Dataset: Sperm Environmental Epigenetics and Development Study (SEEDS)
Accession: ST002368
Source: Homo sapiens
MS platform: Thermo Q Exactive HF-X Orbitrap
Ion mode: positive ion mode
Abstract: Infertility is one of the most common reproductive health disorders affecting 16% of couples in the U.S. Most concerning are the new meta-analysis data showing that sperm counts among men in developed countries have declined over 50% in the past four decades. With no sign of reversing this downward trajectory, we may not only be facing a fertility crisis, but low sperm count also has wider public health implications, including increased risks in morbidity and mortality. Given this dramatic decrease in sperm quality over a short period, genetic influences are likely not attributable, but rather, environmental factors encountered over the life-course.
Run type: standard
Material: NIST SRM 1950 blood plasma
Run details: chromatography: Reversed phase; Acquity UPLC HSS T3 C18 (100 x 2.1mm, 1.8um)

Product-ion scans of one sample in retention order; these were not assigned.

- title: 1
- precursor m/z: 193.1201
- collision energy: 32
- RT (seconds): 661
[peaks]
mz: 72.9370; y: 234
mz: 84.9597; y: 1000
mz: 115.0070; y: 149
mz: 116.9626; y: 214
mz: 132.9574; y: 341
mz: 133.0175; y: 307
mz: 146.9681; y: 208
mz: 160.9528; y: 154
mz: 161.0122; y: 947
mz: 179.0233; y: 344

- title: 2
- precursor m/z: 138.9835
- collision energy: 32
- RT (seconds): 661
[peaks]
mz: 88.2204; y: 934
mz: 127.6232; y: 1000

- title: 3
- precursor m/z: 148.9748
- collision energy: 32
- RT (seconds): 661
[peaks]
mz: 70.7673; y: 82
mz: 84.9599; y: 1000
mz: 121.0290; y: 139

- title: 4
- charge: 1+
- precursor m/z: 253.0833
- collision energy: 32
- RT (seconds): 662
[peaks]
mz: 84.9599; y: 1000
mz: 98.9850; y: 199
mz: 163.0042; y: 150
mz: 175.0043; y: 181
mz: 190.9668; y: 160
mz: 206.9248; y: 150
mz: 224.9344; y: 175
mz: 238.8678; y: 182
mz: 238.9449; y: 534
mz: 240.9385; y: 128

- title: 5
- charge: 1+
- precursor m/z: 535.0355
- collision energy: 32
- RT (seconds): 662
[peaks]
mz: 142.0696; y: 91
mz: 144.0838; y: 83
mz: 183.9510; y: 115
mz: 188.0740; y: 781
mz: 293.9580; y: 181
mz: 301.9800; y: 229
mz: 302.9879; y: 1000
mz: 347.9652; y: 153
mz: 348.9753; y: 557
mz: 535.0364; y: 533

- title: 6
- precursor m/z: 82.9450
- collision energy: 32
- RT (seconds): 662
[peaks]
mz: 55.0546; y: 1000
mz: 56.0498; y: 249
mz: 82.9451; y: 81

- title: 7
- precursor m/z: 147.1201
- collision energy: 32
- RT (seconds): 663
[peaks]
mz: 56.9428; y: 370
mz: 72.9381; y: 589
mz: 90.9474; y: 516
mz: 102.9472; y: 441
mz: 104.9641; y: 482
mz: 105.0731; y: 776
mz: 115.0517; y: 354
mz: 119.0868; y: 342
mz: 132.9591; y: 1000
mz: 147.1176; y: 844

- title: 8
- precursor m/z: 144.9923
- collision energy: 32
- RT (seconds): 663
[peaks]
mz: 84.9599; y: 1000
mz: 98.9871; y: 83
mz: 102.9700; y: 83
mz: 116.9985; y: 55

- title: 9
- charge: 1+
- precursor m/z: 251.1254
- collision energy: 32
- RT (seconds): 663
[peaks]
mz: 80.9476; y: 98
mz: 84.9595; y: 89
mz: 98.9839; y: 114
mz: 161.0109; y: 186
mz: 173.0112; y: 183
mz: 188.9696; y: 302
mz: 206.9803; y: 426
mz: 218.9780; y: 255
mz: 236.9900; y: 243
mz: 251.1218; y: 1000

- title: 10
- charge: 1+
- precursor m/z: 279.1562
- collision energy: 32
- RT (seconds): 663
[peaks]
mz: 84.9594; y: 87
mz: 123.0425; y: 47
mz: 149.0240; y: 216
mz: 163.0736; y: 57
mz: 203.1049; y: 39
mz: 221.1155; y: 157
mz: 232.9273; y: 59
mz: 233.0697; y: 40
mz: 261.1492; y: 42
mz: 279.1578; y: 1000

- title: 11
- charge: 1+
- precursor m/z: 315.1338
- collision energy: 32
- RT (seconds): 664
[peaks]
mz: 136.0749; y: 44
mz: 138.0546; y: 28
mz: 150.0913; y: 36
mz: 174.0897; y: 33
mz: 231.1119; y: 36
mz: 243.1099; y: 53
mz: 269.1270; y: 39
mz: 287.1362; y: 36
mz: 301.0563; y: 67
mz: 315.1313; y: 1000

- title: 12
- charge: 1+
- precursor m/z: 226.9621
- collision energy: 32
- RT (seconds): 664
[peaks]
mz: 84.9597; y: 1000
mz: 90.9763; y: 216
mz: 134.9586; y: 186
mz: 180.9635; y: 136
mz: 182.9903; y: 154
mz: 195.1006; y: 668
mz: 209.1154; y: 517
mz: 212.9447; y: 861
mz: 212.9926; y: 110
mz: 213.0793; y: 399

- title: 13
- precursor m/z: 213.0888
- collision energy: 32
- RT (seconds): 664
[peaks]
mz: 84.9598; y: 468
mz: 88.0756; y: 749
mz: 134.9761; y: 365
mz: 146.9693; y: 270
mz: 168.9753; y: 421
mz: 180.9821; y: 317
mz: 182.9922; y: 270
mz: 183.9128; y: 877
mz: 198.9877; y: 1000
mz: 201.9241; y: 314

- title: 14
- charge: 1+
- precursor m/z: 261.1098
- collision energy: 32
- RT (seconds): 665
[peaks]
mz: 84.9596; y: 12
mz: 135.0121; y: 20
mz: 153.0229; y: 14
mz: 168.9248; y: 9
mz: 169.9234; y: 9
mz: 201.0407; y: 14
mz: 204.9358; y: 9
mz: 214.9593; y: 11
mz: 232.9680; y: 9
mz: 261.1091; y: 1000

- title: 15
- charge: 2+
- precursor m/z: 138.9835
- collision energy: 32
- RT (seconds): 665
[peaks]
mz: 67.9548; y: 967
mz: 152.0798; y: 1000

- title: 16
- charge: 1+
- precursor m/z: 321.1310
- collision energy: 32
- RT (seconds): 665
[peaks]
mz: 80.0669; y: 16
mz: 222.8820; y: 18
mz: 277.2574; y: 19
mz: 306.9250; y: 21
mz: 321.1280; y: 1000

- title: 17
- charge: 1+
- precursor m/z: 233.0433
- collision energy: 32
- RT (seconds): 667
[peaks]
mz: 84.9597; y: 197
mz: 99.0804; y: 87
mz: 100.9911; y: 87
mz: 155.0381; y: 258
mz: 173.0489; y: 796
mz: 189.0168; y: 116
mz: 191.0592; y: 154
mz: 201.0454; y: 1000
mz: 205.0107; y: 165
mz: 219.0289; y: 308

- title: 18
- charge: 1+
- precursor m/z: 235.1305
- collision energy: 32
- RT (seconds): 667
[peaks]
mz: 84.9600; y: 178
mz: 163.0300; y: 107
mz: 179.1071; y: 79
mz: 188.9705; y: 79
mz: 189.0437; y: 232
mz: 207.0546; y: 213
mz: 217.0860; y: 74
mz: 220.9080; y: 77
mz: 220.9927; y: 107
mz: 235.1308; y: 1000

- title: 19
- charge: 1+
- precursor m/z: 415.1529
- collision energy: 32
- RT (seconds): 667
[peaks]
mz: 142.9388; y: 1000

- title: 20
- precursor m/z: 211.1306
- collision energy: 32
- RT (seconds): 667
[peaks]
mz: 104.9844; y: 522
mz: 132.9791; y: 1000
mz: 134.9956; y: 486
mz: 145.9671; y: 437
mz: 159.9828; y: 332
mz: 163.0010; y: 510
mz: 177.9941; y: 327
mz: 178.9845; y: 611
mz: 196.9212; y: 547
mz: 211.1322; y: 974

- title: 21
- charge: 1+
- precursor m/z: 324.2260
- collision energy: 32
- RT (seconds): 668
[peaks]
mz: 219.8690; y: 46
mz: 249.1940; y: 1000
mz: 324.2264; y: 905

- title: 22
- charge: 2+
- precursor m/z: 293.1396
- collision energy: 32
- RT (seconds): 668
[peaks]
mz: 202.8721; y: 271
mz: 218.8673; y: 222
mz: 220.8840; y: 334
mz: 227.1183; y: 454
mz: 248.9024; y: 542
mz: 279.9238; y: 256
mz: 285.1221; y: 1000
mz: 286.1284; y: 387
mz: 293.1370; y: 798
mz: 299.1396; y: 594

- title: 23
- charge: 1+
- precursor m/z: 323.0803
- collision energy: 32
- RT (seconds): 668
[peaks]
mz: 179.0023; y: 699
mz: 190.8730; y: 562
mz: 197.0117; y: 660
mz: 206.8690; y: 300
mz: 208.8827; y: 1000
mz: 218.8689; y: 992
mz: 220.8836; y: 409
mz: 295.0815; y: 479
mz: 308.9375; y: 851
mz: 323.0792; y: 694

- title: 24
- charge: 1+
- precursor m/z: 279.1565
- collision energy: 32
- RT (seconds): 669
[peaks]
mz: 80.9484; y: 73
mz: 84.9601; y: 191
mz: 149.0234; y: 613
mz: 158.9263; y: 74
mz: 208.8835; y: 118
mz: 221.1134; y: 71
mz: 232.9267; y: 133
mz: 233.0684; y: 111
mz: 265.9449; y: 62
mz: 279.1592; y: 1000

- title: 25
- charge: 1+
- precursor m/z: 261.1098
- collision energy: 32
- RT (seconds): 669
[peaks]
mz: 135.0123; y: 18
mz: 214.9578; y: 14
mz: 261.1095; y: 1000

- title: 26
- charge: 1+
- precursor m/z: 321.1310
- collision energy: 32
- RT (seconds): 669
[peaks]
mz: 84.9599; y: 1000
mz: 187.9771; y: 720
mz: 206.8893; y: 845
mz: 221.7430; y: 754
mz: 262.9373; y: 731
mz: 306.9442; y: 905

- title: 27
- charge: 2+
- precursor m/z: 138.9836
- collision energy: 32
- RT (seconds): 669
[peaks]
mz: 57.8291; y: 714
mz: 71.4925; y: 737
mz: 77.6406; y: 1000
mz: 135.8704; y: 858

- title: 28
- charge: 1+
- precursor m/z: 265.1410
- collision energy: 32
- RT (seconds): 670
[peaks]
mz: 84.9598; y: 117
mz: 146.9745; y: 69
mz: 188.9706; y: 66
mz: 194.9128; y: 85
mz: 202.9853; y: 185
mz: 220.9946; y: 220
mz: 232.9962; y: 129
mz: 237.9085; y: 151
mz: 251.0083; y: 122
mz: 265.1374; y: 1000

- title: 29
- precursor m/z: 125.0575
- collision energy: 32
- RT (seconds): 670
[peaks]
mz: 92.9014; y: 552
mz: 92.9492; y: 108
mz: 93.0130; y: 225
mz: 95.9333; y: 65
mz: 97.0081; y: 130
mz: 108.9416; y: 385
mz: 110.9132; y: 70
mz: 110.9566; y: 288
mz: 111.0234; y: 1000
mz: 125.0583; y: 112

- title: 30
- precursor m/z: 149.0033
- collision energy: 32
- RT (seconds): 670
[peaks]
mz: 84.9595; y: 1000
mz: 94.3025; y: 65
mz: 97.4234; y: 85
mz: 121.0286; y: 219

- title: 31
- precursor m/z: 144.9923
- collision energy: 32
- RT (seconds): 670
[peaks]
mz: 84.9598; y: 1000
mz: 98.9865; y: 76
mz: 102.9704; y: 93
mz: 116.9976; y: 49

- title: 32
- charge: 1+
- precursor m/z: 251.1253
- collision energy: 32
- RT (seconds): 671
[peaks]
mz: 84.9600; y: 176
mz: 98.9841; y: 210
mz: 161.0120; y: 292
mz: 173.0093; y: 470
mz: 188.9695; y: 657
mz: 191.0215; y: 165
mz: 206.9805; y: 1000
mz: 218.9782; y: 393
mz: 219.0554; y: 203
mz: 236.9894; y: 616

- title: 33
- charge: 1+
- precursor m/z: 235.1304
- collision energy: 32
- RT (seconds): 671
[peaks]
mz: 56.9650; y: 129
mz: 84.9595; y: 292
mz: 145.0167; y: 130
mz: 163.0278; y: 169
mz: 179.1072; y: 117
mz: 188.9674; y: 155
mz: 189.0461; y: 154
mz: 207.0545; y: 239
mz: 220.9056; y: 134
mz: 235.1319; y: 1000

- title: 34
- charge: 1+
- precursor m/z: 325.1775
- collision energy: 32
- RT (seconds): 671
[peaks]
mz: 202.8741; y: 510
mz: 218.8688; y: 460
mz: 220.8855; y: 632
mz: 235.0662; y: 324
mz: 250.1951; y: 825
mz: 253.0747; y: 695
mz: 279.0537; y: 1000
mz: 296.9539; y: 470
mz: 297.0652; y: 965
mz: 308.9745; y: 323

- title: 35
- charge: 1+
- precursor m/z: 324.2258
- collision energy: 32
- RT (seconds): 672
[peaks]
mz: 80.9478; y: 177
mz: 202.8745; y: 238
mz: 209.8853; y: 158
mz: 218.8669; y: 187
mz: 219.8705; y: 180
mz: 220.8844; y: 190
mz: 249.1938; y: 1000
mz: 296.9527; y: 207
mz: 297.0634; y: 145
mz: 324.2298; y: 888

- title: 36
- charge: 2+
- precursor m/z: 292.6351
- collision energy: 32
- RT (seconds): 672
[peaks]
mz: 202.8744; y: 744
mz: 218.8681; y: 713
mz: 220.8818; y: 949
mz: 248.8979; y: 465
mz: 253.0754; y: 1000
mz: 261.8887; y: 926
mz: 277.9201; y: 968
mz: 279.0542; y: 959
mz: 296.9499; y: 612
mz: 297.0648; y: 788

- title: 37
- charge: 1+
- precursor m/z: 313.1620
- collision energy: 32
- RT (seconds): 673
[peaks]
mz: 91.0546; y: 47
mz: 149.0238; y: 24
mz: 185.1158; y: 9
mz: 265.0178; y: 7
mz: 266.9983; y: 7
mz: 281.0503; y: 33
mz: 283.0305; y: 20
mz: 297.0427; y: 9
mz: 299.0614; y: 132
mz: 313.1623; y: 1000

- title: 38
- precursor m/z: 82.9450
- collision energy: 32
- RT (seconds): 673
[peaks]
mz: 55.0545; y: 1000
mz: 56.0497; y: 316
mz: 82.9451; y: 104

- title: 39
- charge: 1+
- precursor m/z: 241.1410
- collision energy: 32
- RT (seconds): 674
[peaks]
mz: 84.9596; y: 47
mz: 105.0336; y: 118
mz: 182.9418; y: 55
mz: 183.9127; y: 490
mz: 201.9224; y: 161
mz: 209.1150; y: 1000
mz: 227.0267; y: 53
mz: 227.9375; y: 128
mz: 229.0022; y: 97
mz: 241.1414; y: 934

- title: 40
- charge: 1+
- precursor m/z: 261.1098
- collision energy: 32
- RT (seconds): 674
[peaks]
mz: 84.9590; y: 234
mz: 135.0134; y: 349
mz: 153.0201; y: 214
mz: 169.9222; y: 170
mz: 201.0395; y: 201
mz: 203.1048; y: 1000
mz: 205.0706; y: 257
mz: 220.8760; y: 142
mz: 232.9677; y: 158
mz: 247.0497; y: 178

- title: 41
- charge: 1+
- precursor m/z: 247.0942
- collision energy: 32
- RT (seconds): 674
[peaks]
mz: 84.9595; y: 280
mz: 158.9281; y: 260
mz: 184.9116; y: 414
mz: 187.0651; y: 364
mz: 201.0187; y: 169
mz: 205.0753; y: 1000
mz: 218.9565; y: 192
mz: 219.0248; y: 313
mz: 223.0854; y: 246
mz: 232.9258; y: 290

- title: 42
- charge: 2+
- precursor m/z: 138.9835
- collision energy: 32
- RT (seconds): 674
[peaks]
mz: 115.8924; y: 894
mz: 156.8417; y: 1000

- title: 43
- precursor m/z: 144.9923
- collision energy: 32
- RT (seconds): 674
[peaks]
mz: 84.9598; y: 1000
mz: 98.9871; y: 90
mz: 102.9699; y: 82
mz: 116.9971; y: 46

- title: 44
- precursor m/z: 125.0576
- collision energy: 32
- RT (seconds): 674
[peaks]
mz: 78.9969; y: 78
mz: 92.9018; y: 521
mz: 92.9486; y: 91
mz: 93.0128; y: 205
mz: 97.0074; y: 107
mz: 107.0856; y: 82
mz: 108.9412; y: 353
mz: 110.9565; y: 254
mz: 111.0236; y: 1000
mz: 125.0584; y: 97

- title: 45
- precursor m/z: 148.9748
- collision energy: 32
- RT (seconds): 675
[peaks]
mz: 83.8091; y: 82
mz: 84.9597; y: 1000
mz: 121.0280; y: 102

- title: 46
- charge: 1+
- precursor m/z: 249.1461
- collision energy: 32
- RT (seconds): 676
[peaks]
mz: 84.9606; y: 61
mz: 156.8913; y: 59
mz: 170.9599; y: 77
mz: 174.9026; y: 75
mz: 188.9696; y: 131
mz: 202.8966; y: 110
mz: 202.9859; y: 88
mz: 217.1238; y: 59
mz: 220.9074; y: 166
mz: 249.1499; y: 1000

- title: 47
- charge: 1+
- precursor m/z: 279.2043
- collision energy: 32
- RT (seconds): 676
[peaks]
mz: 72.9375; y: 20
mz: 80.9480; y: 18
mz: 84.9596; y: 60
mz: 143.8814; y: 19
mz: 149.0236; y: 125
mz: 232.9275; y: 41
mz: 233.0688; y: 21
mz: 235.8927; y: 19
mz: 265.9400; y: 22
mz: 279.2071; y: 1000

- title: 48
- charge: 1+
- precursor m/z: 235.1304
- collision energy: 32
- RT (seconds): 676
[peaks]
mz: 84.9600; y: 207
mz: 98.9763; y: 89
mz: 100.9900; y: 84
mz: 145.0169; y: 128
mz: 163.0301; y: 80
mz: 188.9695; y: 112
mz: 189.0440; y: 205
mz: 207.0531; y: 228
mz: 220.9071; y: 137
mz: 235.1296; y: 1000

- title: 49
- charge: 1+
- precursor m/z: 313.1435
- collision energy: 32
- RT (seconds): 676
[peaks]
mz: 91.0544; y: 335
mz: 149.0226; y: 157
mz: 281.0515; y: 224
mz: 283.0289; y: 105
mz: 295.2049; y: 61
mz: 297.0471; y: 76
mz: 299.0617; y: 1000

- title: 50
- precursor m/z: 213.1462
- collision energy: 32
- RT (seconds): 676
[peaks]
mz: 84.9600; y: 12
mz: 88.0753; y: 26
mz: 134.9750; y: 14
mz: 168.9775; y: 17
mz: 178.9932; y: 10
mz: 183.9127; y: 42
mz: 198.9867; y: 33
mz: 199.0617; y: 17
mz: 201.9225; y: 19
mz: 213.1466; y: 1000

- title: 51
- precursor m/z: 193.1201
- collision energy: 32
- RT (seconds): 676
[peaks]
mz: 72.9373; y: 222
mz: 84.9598; y: 1000
mz: 116.9625; y: 209
mz: 132.9576; y: 379
mz: 133.0172; y: 328
mz: 146.9675; y: 226
mz: 160.9524; y: 177
mz: 161.0122; y: 968
mz: 178.9642; y: 155
mz: 179.0229; y: 386

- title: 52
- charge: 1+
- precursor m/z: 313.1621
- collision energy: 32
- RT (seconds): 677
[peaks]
mz: 91.0543; y: 350
mz: 149.0238; y: 176
mz: 226.8811; y: 42
mz: 267.0013; y: 40
mz: 281.0525; y: 162
mz: 283.0303; y: 110
mz: 295.2049; y: 83
mz: 296.9527; y: 75
mz: 297.0431; y: 62
mz: 299.0613; y: 1000

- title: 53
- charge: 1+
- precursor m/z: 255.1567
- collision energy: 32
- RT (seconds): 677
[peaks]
mz: 80.9476; y: 294
mz: 84.9601; y: 1000
mz: 139.0732; y: 610
mz: 196.9197; y: 464
mz: 223.0623; y: 259
mz: 225.0423; y: 248
mz: 227.0229; y: 477
mz: 237.1476; y: 372
mz: 240.9372; y: 825
mz: 241.0376; y: 483

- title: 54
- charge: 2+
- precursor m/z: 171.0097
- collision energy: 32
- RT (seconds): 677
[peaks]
mz: 72.0444; y: 61
mz: 74.9311; y: 66
mz: 89.0710; y: 137
mz: 95.9334; y: 105
mz: 108.9413; y: 272
mz: 110.9570; y: 318
mz: 128.9864; y: 75
mz: 155.0026; y: 61
mz: 156.9631; y: 54
mz: 157.0181; y: 1000

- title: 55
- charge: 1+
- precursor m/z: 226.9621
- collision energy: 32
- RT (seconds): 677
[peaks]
mz: 84.9597; y: 402
mz: 90.9763; y: 66
mz: 134.9586; y: 85
mz: 153.0914; y: 55
mz: 180.9652; y: 42
mz: 182.9897; y: 52
mz: 195.0995; y: 231
mz: 209.1143; y: 123
mz: 209.1540; y: 1000
mz: 212.9460; y: 263

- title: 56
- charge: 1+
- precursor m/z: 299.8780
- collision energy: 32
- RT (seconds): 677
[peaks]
mz: 84.9602; y: 314
mz: 141.0912; y: 1000
mz: 197.8901; y: 230
mz: 211.1334; y: 582
mz: 215.8522; y: 221
mz: 254.8433; y: 329
mz: 255.8621; y: 760
mz: 282.0558; y: 313
mz: 285.0323; y: 236
mz: 285.8655; y: 538

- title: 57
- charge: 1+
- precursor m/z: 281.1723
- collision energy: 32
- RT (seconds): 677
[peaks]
mz: 84.9595; y: 516
mz: 180.8886; y: 303
mz: 208.8817; y: 676
mz: 226.8920; y: 379
mz: 249.1461; y: 1000
mz: 252.8825; y: 491
mz: 253.8807; y: 558
mz: 266.9236; y: 400
mz: 266.9991; y: 308
mz: 267.0690; y: 516

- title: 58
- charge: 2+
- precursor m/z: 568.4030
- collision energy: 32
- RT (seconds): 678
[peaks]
mz: 132.5356; y: 384
mz: 206.5205; y: 340
mz: 327.1043; y: 412
mz: 426.4203; y: 389
mz: 449.9022; y: 426
mz: 467.9082; y: 1000
mz: 503.4264; y: 365

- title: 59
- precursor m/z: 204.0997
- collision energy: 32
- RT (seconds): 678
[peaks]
mz: 84.9595; y: 550
mz: 125.9631; y: 439
mz: 143.9727; y: 654
mz: 157.9519; y: 367
mz: 161.9840; y: 326
mz: 175.9623; y: 914
mz: 187.9791; y: 387
mz: 189.9751; y: 863
mz: 190.9969; y: 1000
mz: 204.1014; y: 727

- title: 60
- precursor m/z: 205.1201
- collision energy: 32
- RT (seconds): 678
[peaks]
mz: 127.9565; y: 240
mz: 145.9667; y: 467
mz: 159.9460; y: 227
mz: 163.9765; y: 217
mz: 172.9861; y: 265
mz: 177.0417; y: 162
mz: 177.9564; y: 656
mz: 190.9963; y: 1000
mz: 191.9721; y: 703
mz: 205.1233; y: 201
